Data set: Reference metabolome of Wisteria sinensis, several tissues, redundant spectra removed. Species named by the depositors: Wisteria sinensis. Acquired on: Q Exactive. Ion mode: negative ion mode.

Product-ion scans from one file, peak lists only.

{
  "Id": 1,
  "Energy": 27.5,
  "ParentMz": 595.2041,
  "masses": [71.0125,119.0125,121.0283,135.0440,149.0233,164.0469,175.0027,190.0263,205.0499,223.0605,285.0396,286.0428,287.0460,595.1985],
  "heights": [9,7,9,8,59,54,39,81,65,100,12,10,11,29]
}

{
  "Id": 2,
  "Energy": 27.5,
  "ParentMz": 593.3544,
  "masses": [59.0125,61.9869,71.0125,85.0283,101.0232,113.0231,145.0286,270.0535,284.0328,285.0408,285.0757,286.0431,307.0820,489.3443],
  "heights": [79,6,12,9,7,8,16,9,17,100,9,8,6,20]
}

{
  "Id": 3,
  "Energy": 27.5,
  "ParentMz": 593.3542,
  "masses": [59.0125,71.0125,85.0281,87.0075,101.0232,113.0235,190.0266,205.0497,284.0320,285.0401,286.0446,489.3429,507.3522,533.3332],
  "heights": [63,17,12,9,10,10,12,8,20,100,9,17,9,40]
}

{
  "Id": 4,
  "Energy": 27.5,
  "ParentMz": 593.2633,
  "masses": [71.0125,78.9846,79.9560,80.9638,85.0282,94.9796,106.9797,134.9747,148.9905,152.9852,164.9853,225.0069,285.0402,593.2624],
  "heights": [9,7,14,82,4,19,4,6,7,7,14,18,18,100]
}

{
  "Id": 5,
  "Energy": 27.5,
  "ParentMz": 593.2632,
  "masses": [71.0125,78.9846,79.9560,80.9638,94.9796,134.9747,148.9904,152.9850,164.9853,206.9958,225.0069,284.0323,285.0402,593.2626],
  "heights": [7,5,36,59,14,5,6,5,11,4,16,7,20,100]
}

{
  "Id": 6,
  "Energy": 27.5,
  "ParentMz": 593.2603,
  "masses": [59.0125,71.0125,89.0232,149.0234,163.1120,164.0469,175.0027,190.0263,191.0316,205.0499,223.0605,285.0402,387.1655,593.2593],
  "heights": [26,10,6,29,13,35,37,99,6,100,50,16,44,68]
}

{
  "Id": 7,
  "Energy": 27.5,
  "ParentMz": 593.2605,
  "masses": [59.0125,71.0125,119.0127,121.0284,149.0234,163.0392,164.0470,175.0029,190.0264,205.0500,223.0607,284.0327,285.0405,593.2600],
  "heights": [14,9,6,6,33,6,40,39,99,100,71,6,32,68]
}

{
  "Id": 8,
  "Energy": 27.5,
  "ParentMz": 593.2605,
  "masses": [59.0125,71.0125,119.0126,147.0078,149.0234,164.0470,175.0028,179.0704,190.0264,191.0304,205.0500,206.0535,223.0606,593.2599],
  "heights": [7,4,5,4,26,32,34,5,83,4,100,5,56,75]
}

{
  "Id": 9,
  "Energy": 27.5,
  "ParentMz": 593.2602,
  "masses": [59.0125,71.0125,119.0126,121.0283,147.0079,149.0234,164.0469,175.0028,179.0704,190.0263,205.0499,206.0530,223.0606,593.2597],
  "heights": [7,5,7,5,5,32,37,41,5,100,94,5,59,57]
}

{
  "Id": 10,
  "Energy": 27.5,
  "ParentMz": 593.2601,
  "masses": [59.0125,71.0125,119.0127,121.0284,149.0234,164.0469,175.0028,179.0705,190.0263,191.0296,205.0499,223.0606,285.0404,593.2592],
  "heights": [9,6,7,5,35,36,42,5,100,5,98,61,9,70]
}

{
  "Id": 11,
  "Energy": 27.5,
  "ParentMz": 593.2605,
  "masses": [59.0125,71.0125,135.0443,149.0235,164.0470,175.0029,190.0263,205.0499,206.0535,223.0607,284.0325,285.0402,286.0434,593.2592],
  "heights": [11,9,6,28,32,32,90,85,6,47,18,100,10,75]
}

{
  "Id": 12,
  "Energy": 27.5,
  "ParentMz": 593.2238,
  "masses": [59.0125,71.0125,73.0282,83.0125,85.0282,101.0231,113.0232,164.0469,190.0263,205.0500,223.0607,284.0324,285.0401,371.1496],
  "heights": [67,40,36,14,21,33,21,14,37,45,23,23,100,40]
}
